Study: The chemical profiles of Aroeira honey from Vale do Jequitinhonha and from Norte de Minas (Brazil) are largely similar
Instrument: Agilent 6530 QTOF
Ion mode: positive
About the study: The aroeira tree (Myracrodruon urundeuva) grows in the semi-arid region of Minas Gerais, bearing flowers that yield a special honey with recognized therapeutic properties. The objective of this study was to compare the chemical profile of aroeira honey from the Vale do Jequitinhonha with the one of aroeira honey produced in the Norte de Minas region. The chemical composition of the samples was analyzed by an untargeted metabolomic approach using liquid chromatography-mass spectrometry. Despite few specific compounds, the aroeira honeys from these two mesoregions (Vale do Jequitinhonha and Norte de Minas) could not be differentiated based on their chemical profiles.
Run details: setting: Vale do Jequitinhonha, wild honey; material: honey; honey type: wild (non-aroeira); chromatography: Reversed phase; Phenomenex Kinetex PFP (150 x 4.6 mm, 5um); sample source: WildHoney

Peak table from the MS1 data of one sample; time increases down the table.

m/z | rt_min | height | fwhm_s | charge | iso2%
159.028 | 5.57 | 2.2e3 | 6 | - | -
313.091 | 5.57 | 2.1e3 | 11 | - | -
227.083 | 5.57 | 1.0e3 | 6 | - | -
132.044 | 5.57 | 9.8e2 | 5 | - | -
114.067 | 5.58 | 1.5e3 | 6 | - | -
120.082 | 5.58 | 1.5e3 | 6 | - | -
167.071 | 5.58 | 1.1e3 | 9 | - | -
313.180 | 5.58 | 1.0e3 | 5 | - | -
412.219 | 5.58 | 1.0e3 | 6 | - | -
217.100 | 5.58 | 2.2e3 | 6 | - | -
137.963 | 5.58 | 9.5e2 | 3 | - | -
286.092 | 5.59 | 1.3e3 | 5 | - | -
158.081 | 5.59 | 1.0e3 | 3 | - | -
120.907 | 5.60 | 1.4e3 | 6 | - | -
170.996 | 5.60 | 1.3e3 | 44 | - | -
342.153 | 5.60 | 1.2e3 | 12 | - | -
365.107 | 5.61 | 1.7e3 | 8 | - | -
545.199 | 5.61 | 1.1e3 | 10 | - | -
325.051 | 5.61 | 9.6e2 | 7 | - | -
170.082 | 5.62 | 2.9e3 | 5 | - | -
103.054 | 5.62 | 1.3e3 | 5 | - | -
301.089 | 5.62 | 1.3e3 | 9 | - | -
179.071 | 5.62 | 1.2e3 | 6 | - | -
217.106 | 5.62 | 1.2e3 | 2 | - | -
162.103 | 5.63 | 2.0e3 | 5 | - | -
289.091 | 5.63 | 1.4e3 | 4 | - | -
116.071 | 5.63 | 1.3e3 | 7 | - | -
198.930 | 5.64 | 1.1e3 | 3 | - | -
316.996 | 5.64 | 1.3e3 | 11 | - | -
340.139 | 5.65 | 1.8e3 | 7 | - | -
112.997 | 5.65 | 9.7e2 | 3 | - | -
145.121 | 5.65 | 9.5e2 | 6 | - | -
308.114 | 5.66 | 1.8e3 | 7 | - | -
137.965 | 5.66 | 9.9e2 | 11 | - | -
269.113 | 5.67 | 1.8e3 | 7 | - | -
109.944 | 5.67 | 1.8e3 | 4 | - | -
127.074 | 5.67 | 1.3e3 | 25 | - | -
121.030 | 5.68 | 2.9e3 | 15 | - | -
222.079 | 5.68 | 1.0e3 | 5 | - | -
245.078 | 5.68 | 9.4e2 | 5 | - | -
149.062 | 5.69 | 1.9e3 | 14 | - | -
123.117 | 5.69 | 9.5e2 | 9 | - | -
309.125 | 5.69 | 1.3e3 | 4 | - | -
234.909 | 5.69 | 1.2e3 | 5 | - | -
353.303 | 5.69 | 1.1e3 | 19 | - | -
146.061 | 5.69 | 1.0e3 | 8 | - | -
154.975 | 5.70 | 1.1e3 | 38 | - | -
109.101 | 5.70 | 1.0e3 | 11 | - | -
308.110 | 5.71 | 1.3e3 | 6 | - | -
112.956 | 5.72 | 1.7e3 | 24 | - | -
122.965 | 5.72 | 1.3e3 | 5 | - | -
324.149 | 5.72 | 1.0e3 | 4 | - | -
140.957 | 5.73 | 1.8e3 | 61 | - | -
294.158 | 5.73 | 1.4e3 | 5 | - | -
136.063 | 5.73 | 1.1e3 | 24 | - | -
310.130 | 5.74 | 1.2e3 | 25 | - | -
222.114 | 5.74 | 1.1e3 | 5 | - | -
246.077 | 5.75 | 1.0e3 | 5 | - | -
172.135 | 5.75 | 9.5e2 | 2 | - | -
219.048 | 5.75 | 1.4e3 | 17 | - | -
109.029 | 5.76 | 2.1e3 | 12 | - | -
238.109 | 5.76 | 1.3e3 | 5 | - | -
366.265 | 5.76 | 9.8e2 | 6 | - | -
298.116 | 5.76 | 9.6e2 | 8 | - | -
240.943 | 5.77 | 3.0e3 | 556 | - | -
122.969 | 5.77 | 1.7e3 | 29 | - | -
178.088 | 5.77 | 1.5e3 | 5 | - | -
139.007 | 5.78 | 1.7e3 | 5 | - | -
478.390 | 5.79 | 2.9e3 | 6 | 1 | -
167.071 | 5.79 | 1.3e3 | 4 | - | -
207.033 | 5.80 | 1.1e3 | 20 | - | -
255.268 | 5.80 | 1.0e3 | 10 | - | -
113.061 | 5.80 | 9.9e2 | 8 | - | -
223.065 | 5.80 | 9.8e2 | 5 | - | -
365.192 | 5.80 | 1.6e3 | 11 | - | -
166.958 | 5.80 | 1.5e3 | 20 | - | -
279.160 | 5.83 | 1.5e3 | 42 | - | -
129.056 | 5.84 | 1.2e3 | 5 | - | -
301.189 | 5.84 | 1.2e3 | 4 | - | -
243.943 | 5.84 | 9.5e2 | 10 | - | -
382.148 | 5.85 | 1.4e3 | 11 | - | -
273.184 | 5.85 | 1.2e3 | 35 | - | -
114.950 | 5.85 | 9.6e2 | 5 | - | -
371.316 | 5.85 | 1.3e3 | 4 | - | -
129.103 | 5.85 | 1.1e3 | 13 | - | -
392.288 | 5.86 | 1.1e3 | 28 | - | -
140.071 | 5.88 | 1.2e3 | 6 | - | -
110.071 | 5.89 | 2.3e3 | 6 | - | -
167.034 | 5.89 | 1.2e3 | 18 | - | -
276.144 | 5.89 | 1.0e3 | 18 | - | -
315.158 | 5.90 | 1.7e3 | 20 | - | -
273.187 | 5.90 | 1.4e3 | 4 | - | -
175.920 | 5.90 | 1.4e3 | 27 | - | -
347.097 | 5.90 | 1.0e3 | 3 | - | -
152.981 | 5.91 | 1.6e3 | 50 | - | -
316.998 | 5.91 | 1.4e3 | 4 | - | -
102.944 | 5.91 | 1.2e3 | 34 | - | -
158.997 | 5.91 | 1.0e3 | 13 | - | -
178.124 | 5.91 | 1.0e3 | 11 | - | -
162.133 | 5.91 | 9.7e2 | 12 | - | -
338.342 | 5.91 | 9.5e2 | 40 | - | -
160.112 | 5.91 | 9.8e2 | 8 | - | -
126.951 | 5.92 | 1.1e3 | 7 | - | -
233.158 | 5.93 | 2.9e3 | 13 | - | -
365.106 | 5.94 | 1.6e3 | 10 | - | -
152.068 | 5.94 | 1.2e3 | 4 | - | -
342.154 | 5.94 | 1.2e3 | 6 | - | -
180.977 | 5.94 | 1.0e3 | 6 | - | -
241.028 | 5.94 | 9.5e2 | 14 | - | -
180.101 | 5.95 | 1.8e3 | 4 | - | -
273.220 | 5.95 | 9.6e2 | 6 | - | -
123.045 | 5.96 | 1.9e3 | 6 | - | -
251.168 | 5.96 | 1.2e3 | 15 | - | -
119.050 | 5.96 | 1.1e3 | 5 | - | -
165.055 | 5.97 | 2.8e3 | 4 | 1 | -
124.040 | 5.97 | 2.8e3 | 32 | - | -
109.944 | 5.97 | 1.7e3 | 3 | - | -
110.072 | 5.97 | 1.2e3 | 13 | - | -
113.001 | 5.98 | 9.6e2 | 8 | - | -
121.030 | 5.99 | 2.4e3 | 16 | - | -
138.055 | 5.99 | 1.4e3 | 42 | - | -
174.992 | 5.99 | 1.2e3 | 39 | - | -
114.067 | 5.99 | 1.2e3 | 19 | - | -
340.138 | 6.00 | 1.5e3 | 10 | 1 | -
109.102 | 6.00 | 1.2e3 | 6 | - | -
110.955 | 6.00 | 1.1e3 | 5 | - | -
108.079 | 6.00 | 1.1e3 | 5 | - | -
194.081 | 6.00 | 9.6e2 | 5 | - | -
179.072 | 6.01 | 1.1e3 | 5 | - | -
149.061 | 6.02 | 1.5e3 | 7 | - | -
126.949 | 6.02 | 1.1e3 | 8 | - | -
329.064 | 6.02 | 1.0e3 | 4 | - | -
412.220 | 6.02 | 9.7e2 | 22 | - | -
125.024 | 6.02 | 1.3e3 | 10 | - | -
105.034 | 6.02 | 1.0e3 | 11 | - | -
111.044 | 6.03 | 2.6e3 | 14 | - | -
309.058 | 6.03 | 2.3e3 | 6 | - | -
234.153 | 6.03 | 1.6e3 | 7 | - | -
150.056 | 6.03 | 9.7e2 | 7 | - | -
545.198 | 6.05 | 2.6e3 | 5 | 1 | -
266.100 | 6.06 | 1.2e3 | 5 | - | -
161.062 | 6.07 | 1.6e3 | 8 | - | -
322.129 | 6.07 | 1.2e3 | 6 | - | -
383.150 | 6.07 | 1.2e3 | 9 | - | -
324.140 | 6.07 | 9.9e2 | 4 | - | -
245.102 | 6.07 | 9.6e2 | 4 | - | -
180.973 | 6.07 | 9.6e2 | 11 | - | -
114.064 | 6.07 | 1.4e3 | 11 | - | -
251.167 | 6.07 | 1.2e3 | 10 | - | -
122.947 | 6.07 | 1.0e3 | 4 | - | -
133.928 | 6.08 | 1.9e3 | 18 | - | -
303.144 | 6.08 | 1.0e3 | 4 | - | -
128.951 | 6.10 | 2.8e3 | 84 | - | -
493.183 | 6.10 | 2.4e3 | 4 | 1 | -
292.120 | 6.10 | 1.3e3 | 6 | - | -
123.046 | 6.10 | 1.0e3 | 5 | - | -
178.124 | 6.11 | 1.1e3 | 7 | - | -
206.118 | 6.11 | 1.0e3 | 4 | - | -
179.071 | 6.11 | 9.6e2 | 9 | - | -
365.108 | 6.12 | 1.7e3 | 9 | 1 | -
110.068 | 6.12 | 1.2e3 | 10 | - | -
236.149 | 6.12 | 9.6e2 | 4 | - | -
218.932 | 6.12 | 1.1e3 | 16 | - | -
124.964 | 6.12 | 1.0e3 | 9 | - | -
308.114 | 6.13 | 2.5e3 | 7 | - | -
445.797 | 6.13 | 1.8e3 | 41 | - | -
193.931 | 6.13 | 1.4e3 | 8 | - | -
137.964 | 6.13 | 1.4e3 | 6 | - | -
243.122 | 6.13 | 1.3e3 | 4 | - | -
198.932 | 6.13 | 1.1e3 | 10 | - | -
243.182 | 6.14 | 2.1e3 | 3 | - | -
136.062 | 6.14 | 1.6e3 | 9 | - | -
116.071 | 6.14 | 1.1e3 | 3 | - | -
387.174 | 6.14 | 1.1e3 | 7 | - | -
234.150 | 6.15 | 2.3e3 | 8 | - | -
309.124 | 6.15 | 1.3e3 | 29 | - | -
207.033 | 6.15 | 1.1e3 | 36 | - | -
354.155 | 6.16 | 2.3e3 | 6 | 1 | -
490.192 | 6.16 | 1.5e3 | 12 | - | -
178.122 | 6.16 | 1.5e3 | 3 | - | -
353.303 | 6.16 | 1.3e3 | 29 | - | -
392.287 | 6.16 | 9.6e2 | 6 | - | -
149.061 | 6.17 | 1.8e3 | 4 | - | -
282.122 | 6.17 | 1.4e3 | 5 | - | -
303.148 | 6.17 | 1.0e3 | 9 | - | -
109.944 | 6.18 | 1.5e3 | 2 | - | -
273.185 | 6.18 | 1.2e3 | 16 | - | -
135.044 | 6.18 | 1.6e3 | 9 | - | -
142.122 | 6.18 | 9.9e2 | 3 | - | -
194.118 | 6.19 | 2.9e3 | 47 | - | -
241.944 | 6.19 | 2.5e3 | 124 | - | -
121.030 | 6.19 | 2.3e3 | 6 | - | -
233.157 | 6.19 | 1.8e3 | 4 | - | -
437.165 | 6.19 | 1.3e3 | 6 | - | -
185.043 | 6.19 | 1.2e3 | 4 | - | -
217.106 | 6.19 | 1.1e3 | 14 | - | -
441.802 | 6.20 | 1.2e3 | 53 | - | -
318.155 | 6.21 | 1.7e3 | 6 | - | -
322.128 | 6.21 | 1.3e3 | 6 | - | -
154.975 | 6.21 | 1.1e3 | 7 | - | -
167.034 | 6.23 | 1.4e3 | 15 | - | -
223.063 | 6.23 | 1.1e3 | 21 | - | -
153.137 | 6.23 | 1.1e3 | 5 | - | -
120.081 | 6.24 | 1.5e3 | 14 | - | -
351.121 | 6.24 | 1.1e3 | 4 | - | -
180.103 | 6.25 | 1.4e3 | 6 | - | -
275.110 | 6.25 | 1.1e3 | 11 | - | -
293.123 | 6.25 | 1.1e3 | 6 | - | -
316.995 | 6.26 | 1.3e3 | 33 | - | -
138.056 | 6.26 | 1.1e3 | 15 | - | -
150.092 | 6.26 | 1.1e3 | 10 | - | -
246.117 | 6.27 | 1.2e3 | 4 | - | -
216.981 | 6.27 | 9.5e2 | 21 | - | -
264.122 | 6.28 | 1.3e3 | 5 | - | -
122.059 | 6.29 | 2.2e3 | 3 | - | -
264.125 | 6.29 | 1.5e3 | 6 | - | -
179.068 | 6.29 | 1.1e3 | 7 | - | -
324.145 | 6.29 | 3.6e3 | 6 | - | -
152.903 | 6.29 | 2.7e3 | 30 | - | -
326.123 | 6.29 | 2.5e3 | 4 | - | -
315.155 | 6.29 | 1.3e3 | 5 | - | -
116.932 | 6.30 | 1.6e3 | 11 | - | -
153.041 | 6.30 | 9.5e2 | 3 | - | -
382.149 | 6.31 | 1.6e3 | 25 | - | -
229.157 | 6.31 | 1.2e3 | 4 | - | -
342.155 | 6.31 | 1.1e3 | 12 | - | -
126.965 | 6.31 | 1.1e3 | 5 | - | -
142.949 | 6.31 | 1.1e3 | 17 | - | -
160.113 | 6.31 | 1.0e3 | 8 | - | -
297.239 | 6.32 | 1.9e3 | 5 | - | -
265.024 | 6.32 | 1.5e3 | 26 | - | -
166.959 | 6.32 | 1.5e3 | 8 | - | -
206.118 | 6.32 | 1.0e3 | 4 | - | -
271.264 | 6.33 | 9.6e2 | 4 | - | -
252.124 | 6.34 | 1.5e3 | 5 | - | -
309.119 | 6.34 | 9.6e2 | 4 | - | -
276.144 | 6.34 | 1.5e3 | 10 | - | -
134.941 | 6.34 | 1.4e3 | 5 | - | -
102.945 | 6.35 | 9.4e2 | 15 | - | -
218.933 | 6.36 | 1.2e3 | 5 | - | -
303.148 | 6.36 | 1.0e3 | 4 | - | -
122.097 | 6.37 | 3.0e3 | 15 | - | -
326.160 | 6.37 | 2.5e3 | 3 | 1 | -
141.003 | 6.37 | 1.9e3 | 36 | - | -
314.091 | 6.37 | 1.3e3 | 5 | - | -
107.071 | 6.37 | 1.2e3 | 7 | - | -
409.198 | 6.38 | 3.8e3 | 4 | 1 | -
309.122 | 6.38 | 1.2e3 | 4 | - | -
109.103 | 6.38 | 1.1e3 | 4 | - | -
109.029 | 6.39 | 3.1e3 | 6 | - | -
327.048 | 6.39 | 1.5e3 | 5 | - | -
265.028 | 6.39 | 1.0e3 | 4 | - | -
122.054 | 6.39 | 1.1e3 | 6 | - | -
236.151 | 6.39 | 1.1e3 | 13 | - | -
123.116 | 6.39 | 1.1e3 | 3 | - | -
312.232 | 6.39 | 9.6e2 | 4 | - | -
329.171 | 6.40 | 2.0e3 | 6 | - | -
366.118 | 6.41 | 2.0e3 | 5 | - | -
149.060 | 6.41 | 2.0e3 | 11 | - | -
174.990 | 6.41 | 1.1e3 | 4 | - | -
167.071 | 6.42 | 1.2e3 | 6 | - | -
223.106 | 6.42 | 9.9e2 | 8 | - | -
157.009 | 6.42 | 9.7e2 | 12 | - | -
119.049 | 6.42 | 9.6e2 | 26 | - | -
166.074 | 6.43 | 1.9e3 | 3 | - | -
144.102 | 6.44 | 1.0e3 | 22 | - | -
284.114 | 6.45 | 1.2e3 | 4 | - | -
429.238 | 6.45 | 1.2e3 | 4 | - | -
353.132 | 6.45 | 3.1e3 | 8 | - | -
136.077 | 6.46 | 1.4e3 | 5 | - | -
279.158 | 6.46 | 1.2e3 | 6 | - | -
139.040 | 6.47 | 2.7e3 | 4 | - | -
112.956 | 6.47 | 1.6e3 | 22 | - | -
273.184 | 6.47 | 1.2e3 | 16 | - | -
303.145 | 6.47 | 1.1e3 | 10 | - | -
271.203 | 6.47 | 1.1e3 | 6 | - | -
312.079 | 6.48 | 1.2e3 | 5 | - | -
179.072 | 6.48 | 1.0e3 | 17 | - | -
146.059 | 6.48 | 1.0e3 | 5 | - | -
271.263 | 6.48 | 9.9e2 | 4 | - | -
294.134 | 6.49 | 2.1e3 | 5 | - | -
178.123 | 6.50 | 2.0e3 | 14 | - | -
312.075 | 6.50 | 1.6e3 | 7 | - | -
150.113 | 6.50 | 1.5e3 | 10 | - | -
326.125 | 6.50 | 1.1e3 | 11 | - | -
114.066 | 6.50 | 9.7e2 | 14 | - | -
243.941 | 6.50 | 1.1e3 | 28 | - | -
313.088 | 6.51 | 1.3e3 | 5 | - | -
124.961 | 6.51 | 1.2e3 | 6 | - | -
179.088 | 6.52 | 1.3e3 | 11 | - | -
233.137 | 6.52 | 1.0e3 | 13 | - | -
402.062 | 6.53 | 1.2e3 | 13 | - | -
126.966 | 6.53 | 1.1e3 | 12 | - | -
353.300 | 6.54 | 1.6e3 | 4 | - | -
265.023 | 6.54 | 1.4e3 | 9 | - | -
202.086 | 6.54 | 1.4e3 | 6 | - | -
322.130 | 6.54 | 1.4e3 | 4 | - | -
144.081 | 6.54 | 1.3e3 | 12 | - | -
652.247 | 6.54 | 1.1e3 | 14 | - | -
377.189 | 6.54 | 9.9e2 | 11 | - | -
445.798 | 6.55 | 1.2e3 | 6 | - | -
402.066 | 6.55 | 1.2e3 | 10 | - | -
475.137 | 6.55 | 9.6e2 | 7 | - | -
331.145 | 6.56 | 1.1e3 | 13 | - | -
247.118 | 6.56 | 1.1e3 | 6 | - | -
208.098 | 6.57 | 2.2e3 | 12 | - | -
274.107 | 6.57 | 1.2e3 | 15 | - | -
207.034 | 6.57 | 1.1e3 | 3 | - | -
372.103 | 6.58 | 3.5e3 | 9 | - | -
293.178 | 6.58 | 1.2e3 | 9 | - | -
136.988 | 6.58 | 1.1e3 | 9 | - | -
283.138 | 6.59 | 2.8e3 | 13 | - | -
162.091 | 6.59 | 2.2e3 | 12 | - | -
464.063 | 6.59 | 1.7e3 | 13 | - | -
210.991 | 6.59 | 1.2e3 | 4 | - | -
262.966 | 6.59 | 1.2e3 | 5 | - | -
418.038 | 6.59 | 1.0e3 | 12 | - | -
280.079 | 6.60 | 1.8e3 | 5 | - | -
130.066 | 6.60 | 1.2e3 | 15 | - | -
354.156 | 6.60 | 1.2e3 | 4 | - | -
291.049 | 6.60 | 1.1e3 | 4 | - | -
312.071 | 6.60 | 1.1e3 | 3 | - | -
405.172 | 6.60 | 9.5e2 | 10 | - | -
136.992 | 6.61 | 1.7e3 | 5 | - | -
124.963 | 6.61 | 1.0e3 | 5 | - | -
266.131 | 6.61 | 1.0e3 | 7 | - | -
438.139 | 6.61 | 3.1e3 | 6 | 1 | -
313.090 | 6.61 | 1.0e3 | 4 | - | -
330.064 | 6.61 | 1.0e3 | 3 | - | -
343.101 | 6.61 | 9.8e2 | 12 | - | -
129.103 | 6.61 | 9.5e2 | 11 | - | -
391.285 | 6.62 | 2.4e3 | 43 | - | -
332.110 | 6.62 | 2.0e3 | 7 | - | -
279.159 | 6.62 | 1.6e3 | 19 | - | -
382.059 | 6.62 | 1.2e3 | 12 | - | -
693.217 | 6.62 | 1.1e3 | 10 | - | -
123.100 | 6.62 | 9.8e2 | 6 | - | -
391.095 | 6.63 | 1.0e3 | 2 | - | -
315.108 | 6.63 | 1.0e3 | 5 | - | -
210.051 | 6.64 | 3.2e3 | 5 | - | -
102.047 | 6.64 | 2.2e3 | 5 | - | -
453.100 | 6.64 | 1.8e3 | 6 | - | -
188.069 | 6.64 | 1.5e3 | 5 | - | -
255.982 | 6.64 | 1.4e3 | 5 | - | -
312.076 | 6.64 | 1.4e3 | 7 | - | -
324.072 | 6.64 | 1.0e3 | 6 | - | -
365.107 | 6.65 | 3.7e3 | 7 | - | -
302.011 | 6.65 | 2.2e3 | 4 | - | -
531.166 | 6.65 | 2.0e3 | 5 | - | -
148.077 | 6.65 | 2.0e3 | 5 | - | -
475.142 | 6.65 | 1.5e3 | 10 | - | -
528.144 | 6.65 | 1.4e3 | 9 | 1 | -
294.124 | 6.65 | 1.3e3 | 6 | - | -
454.171 | 6.65 | 1.2e3 | 6 | - | -
369.111 | 6.66 | 2.9e3 | 3 | - | -
246.113 | 6.66 | 2.1e3 | 13 | - | -
264.055 | 6.66 | 1.2e3 | 5 | - | -
416.096 | 6.66 | 1.2e3 | 3 | - | -
117.059 | 6.66 | 1.1e3 | 5 | - | -
324.145 | 6.68 | 2.0e3 | 4 | - | -
394.113 | 6.68 | 1.3e3 | 8 | - | -
152.056 | 6.68 | 1.1e3 | 5 | - | -
114.948 | 6.69 | 1.1e3 | 14 | - | -
337.090 | 6.69 | 9.9e2 | 3 | - | -
265.027 | 6.71 | 1.5e3 | 9 | - | -
337.095 | 6.72 | 1.4e3 | 4 | - | -
114.063 | 6.72 | 1.3e3 | 4 | - | -
136.076 | 6.72 | 1.2e3 | 5 | - | -
170.997 | 6.72 | 1.2e3 | 14 | - | -
122.969 | 6.72 | 1.6e3 | 18 | - | -
109.102 | 6.72 | 1.3e3 | 6 | - | -
265.022 | 6.72 | 1.2e3 | 13 | - | -
220.119 | 6.73 | 3.7e3 | 5 | 1 | -
201.066 | 6.73 | 2.2e3 | 3 | - | -
184.095 | 6.73 | 1.4e3 | 5 | - | -
120.906 | 6.73 | 9.9e2 | 18 | - | -
254.140 | 6.74 | 2.2e3 | 4 | - | -
202.107 | 6.74 | 1.7e3 | 5 | - | -
175.921 | 6.75 | 1.2e3 | 19 | - | -
126.055 | 6.75 | 1.2e3 | 5 | - | -
116.073 | 6.75 | 1.1e3 | 6 | - | -
207.034 | 6.75 | 1.0e3 | 10 | - | -
134.940 | 6.75 | 1.0e3 | 5 | - | -
207.031 | 6.76 | 1.0e3 | 8 | - | -
258.065 | 6.76 | 9.8e2 | 2 | - | -
156.139 | 6.76 | 9.7e2 | 3 | - | -
121.029 | 6.77 | 3.8e3 | 8 | - | -
109.944 | 6.77 | 9.6e2 | 4 | - | -
130.066 | 6.77 | 9.6e2 | 2 | - | -
273.186 | 6.78 | 1.1e3 | 13 | - | -
124.964 | 6.78 | 1.0e3 | 4 | - | -
338.343 | 6.78 | 9.9e2 | 6 | - | -
389.176 | 6.79 | 2.5e3 | 5 | - | -
322.129 | 6.79 | 2.0e3 | 4 | - | -
179.070 | 6.79 | 1.1e3 | 10 | - | -
157.009 | 6.79 | 1.0e3 | 9 | - | -
313.128 | 6.79 | 9.9e2 | 7 | - | -
316.996 | 6.80 | 1.0e3 | 22 | - | -
234.908 | 6.80 | 1.0e3 | 5 | - | -
174.993 | 6.80 | 9.7e2 | 10 | - | -
